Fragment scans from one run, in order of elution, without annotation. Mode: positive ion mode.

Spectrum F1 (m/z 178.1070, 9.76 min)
63.963 : 2%, 66.897 : 2%, 74.061 : 4%, 88.022 : 17%, 88.076 : 10%,
114.092 : 17%, 132.102 : 100%, 133.107 : 3%, 149.024 : 4%, 178.108 : 69%

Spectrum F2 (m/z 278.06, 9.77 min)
103.040 : 4%, 111.963 : 2%, 118.961 : 2%, 120.987 : 3%, 123.053 : 2%,
146.022 : 100%, 147.025 : 4%, 149.024 : 11%, 155.032 : 11%, 192.021 : 3%

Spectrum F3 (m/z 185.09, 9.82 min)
70.900 : 6%, 125.072 : 7%, 138.990 : 6%, 141.053 : 7%, 149.071 : 49%,
167.082 : 72%, 185.093 : 100%

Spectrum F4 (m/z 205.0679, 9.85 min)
57.071 : 27%, 69.903 : 5%, 70.007 : 4%, 88.077 : 5%, 116.053 : 8%,
142.035 : 6%, 149.024 : 100%, 205.068 : 44%

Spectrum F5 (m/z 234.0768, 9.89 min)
69.997 : 4%, 103.040 : 5%, 112.074 : 35%, 144.993 : 100%, 190.041 : 4%,
234.079 : 40%

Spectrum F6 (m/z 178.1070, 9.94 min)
55.027 : 2%, 64.991 : 3%, 71.092 : 2%, 74.061 : 27%, 88.022 : 22%,
88.076 : 5%, 114.092 : 12%, 128.005 : 3%, 132.102 : 100%, 178.108 : 65%

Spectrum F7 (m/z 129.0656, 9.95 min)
55.055 : 5%, 69.034 : 4%, 69.071 : 2%, 72.045 : 3%, 73.077 : 3%,
81.886 : 2%, 83.086 : 3%, 84.045 : 39%, 86.061 : 13%, 111.055 : 3%,
112.060 : 2%, 126.863 : 2%, 129.066 : 100%

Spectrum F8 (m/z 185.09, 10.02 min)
107.061 : 10%, 149.071 : 87%, 167.082 : 100%, 168.085 : 5%, 185.092 : 45%

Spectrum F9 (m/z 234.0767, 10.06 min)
76.085 : 4%, 100.035 : 3%, 112.074 : 31%, 144.993 : 100%, 217.235 : 3%,
231.227 : 3%, 234.077 : 43%

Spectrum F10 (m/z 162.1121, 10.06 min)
60.082 : 21%, 61.029 : 2%, 73.029 : 3%, 76.077 : 15%, 85.029 : 3%,
86.061 : 3%, 87.045 : 20%, 98.061 : 5%, 103.040 : 2%, 105.034 : 5%,
126.092 : 8%, 144.102 : 2%, 162.113 : 100%

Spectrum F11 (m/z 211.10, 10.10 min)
51.908 : 2%, 90.092 : 6%, 166.084 : 100%

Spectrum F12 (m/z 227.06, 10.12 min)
55.080 : 5%, 60.045 : 100%, 114.962 : 13%, 122.988 : 6%, 169.181 : 6%,
200.893 : 7%, 227.064 : 54%

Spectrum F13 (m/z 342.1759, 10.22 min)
59.050 : 8%, 73.029 : 24%, 87.045 : 2%, 89.061 : 3%, 99.045 : 100%,
100.048 : 3%, 103.040 : 8%, 103.076 : 18%, 117.055 : 33%, 119.071 : 5%,
161.081 : 14%, 185.186 : 1%, 203.091 : 2%, 205.108 : 10%, 249.134 : 3%,
261.134 : 3%, 279.145 : 18%, 325.149 : 1%

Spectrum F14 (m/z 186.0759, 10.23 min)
70.066 : 4%, 88.022 : 8%, 88.076 : 2%, 100.076 : 9%, 112.076 : 11%,
114.056 : 15%, 128.071 : 40%, 130.087 : 13%, 140.071 : 44%, 141.074 : 2%,
143.046 : 4%, 145.061 : 8%, 149.071 : 2%, 158.082 : 100%, 159.085 : 5%,
167.082 : 2%, 169.061 : 3%, 186.077 : 52%

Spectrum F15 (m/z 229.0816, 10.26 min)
129.018 : 3%, 148.087 : 4%, 211.072 : 46%, 229.082 : 100%

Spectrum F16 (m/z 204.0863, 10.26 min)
60.045 : 5%, 70.066 : 5%, 84.045 : 7%, 88.040 : 21%, 106.050 : 4%,
112.076 : 6%, 114.056 : 7%, 116.034 : 4%, 126.056 : 12%, 128.071 : 36%,
130.087 : 5%, 138.056 : 21%, 139.051 : 7%, 140.071 : 44%, 149.024 : 29%,
158.082 : 100%, 186.077 : 61%, 204.087 : 5%

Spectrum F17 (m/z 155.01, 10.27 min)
57.035 : 14%, 95.061 : 1%, 98.985 : 100%, 116.996 : 1%, 155.011 : 11%

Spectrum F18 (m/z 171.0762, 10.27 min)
72.045 : 23%, 83.086 : 3%, 89.072 : 43%, 107.061 : 49%, 108.064 : 2%,
109.077 : 6%, 113.035 : 2%, 125.071 : 3%, 125.107 : 2%, 126.056 : 2%,
127.051 : 7%, 128.071 : 2%, 135.056 : 62%, 136.060 : 1%, 153.066 : 100%,
154.070 : 6%, 171.077 : 32%

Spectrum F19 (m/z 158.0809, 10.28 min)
56.050 : 26%, 58.066 : 32%, 68.050 : 17%, 70.066 : 49%, 74.932 : 29%,
76.929 : 9%, 82.066 : 8%, 86.061 : 24%, 88.077 : 24%, 100.076 : 100%,
112.076 : 85%, 113.072 : 9%, 114.055 : 51%, 115.087 : 6%, 128.071 : 51%,
130.087 : 58%, 140.071 : 28%, 158.082 : 7%

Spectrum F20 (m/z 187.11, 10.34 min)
70.066 : 100%, 71.070 : 1%, 83.086 : 1%, 88.022 : 17%, 88.040 : 3%,
114.056 : 1%, 128.071 : 8%, 130.087 : 1%, 140.071 : 8%, 143.046 : 3%,
145.061 : 3%, 158.082 : 18%, 159.085 : 4%, 187.108 : 14%

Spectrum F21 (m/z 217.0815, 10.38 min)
60.045 : 14%, 70.066 : 18%, 84.045 : 52%, 85.011 : 6%, 88.040 : 6%,
99.027 : 3%, 100.077 : 11%, 106.050 : 100%, 110.990 : 6%, 116.035 : 3%,
117.103 : 7%, 126.055 : 3%, 142.098 : 3%, 153.001 : 6%, 153.066 : 3%,
173.140 : 10%, 199.072 : 3%, 217.082 : 7%

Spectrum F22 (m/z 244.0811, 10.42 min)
74.947 : 3%, 84.045 : 14%, 97.029 : 36%, 130.050 : 100%, 142.051 : 6%,
226.072 : 25%

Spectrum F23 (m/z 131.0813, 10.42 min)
56.051 : 49%, 58.066 : 28%, 60.045 : 21%, 68.050 : 7%, 70.066 : 8%,
72.069 : 24%, 84.045 : 80%, 84.082 : 4%, 85.029 : 16%, 85.049 : 15%,
85.077 : 44%, 86.061 : 17%, 87.092 : 18%, 88.040 : 43%, 102.056 : 98%,
113.072 : 8%, 114.056 : 7%, 131.082 : 100%

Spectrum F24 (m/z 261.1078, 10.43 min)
71.014 : 5%, 124.052 : 13%, 149.024 : 9%, 155.017 : 31%, 171.011 : 10%,
243.099 : 100%, 261.108 : 39%

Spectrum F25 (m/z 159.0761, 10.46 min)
56.050 : 3%, 58.066 : 8%, 60.046 : 2%, 70.030 : 2%, 70.066 : 10%,
72.046 : 1%, 76.929 : 3%, 85.077 : 14%, 86.061 : 2%, 87.093 : 3%,
88.040 : 21%, 102.056 : 17%, 112.076 : 2%, 113.072 : 9%, 114.055 : 18%,
131.082 : 100%, 132.085 : 2%, 159.076 : 12%

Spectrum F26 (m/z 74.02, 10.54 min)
53.524 : 81%, 55.913 : 89%, 56.050 : 100%

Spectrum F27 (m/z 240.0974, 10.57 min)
60.045 : 28%, 83.869 : 6%, 84.045 : 6%, 95.061 : 32%, 166.098 : 23%,
194.093 : 81%, 196.108 : 11%, 240.098 : 100%

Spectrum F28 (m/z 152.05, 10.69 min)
58.066 : 33%, 59.074 : 41%, 89.061 : 5%, 134.060 : 6%, 152.048 : 100%

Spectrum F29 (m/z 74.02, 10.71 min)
53.674 : 11%, 56.051 : 100%, 60.556 : 10%, 63.232 : 10%, 72.002 : 10%

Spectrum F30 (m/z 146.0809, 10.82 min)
55.055 : 15%, 57.907 : 2%, 60.046 : 5%, 70.030 : 4%, 82.066 : 100%,
86.061 : 24%, 100.040 : 3%, 100.076 : 60%, 128.071 : 31%, 146.082 : 83%

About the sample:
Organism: Caulobacter_sp
Acquired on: Q Exactive
Preparation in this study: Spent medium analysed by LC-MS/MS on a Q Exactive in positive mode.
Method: Q Exactive, positive mode, LC-MS/MS
Strain: URHA0033
Material: spent medium
Treatment: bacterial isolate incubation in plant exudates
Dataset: Avena isolates exudates uptake
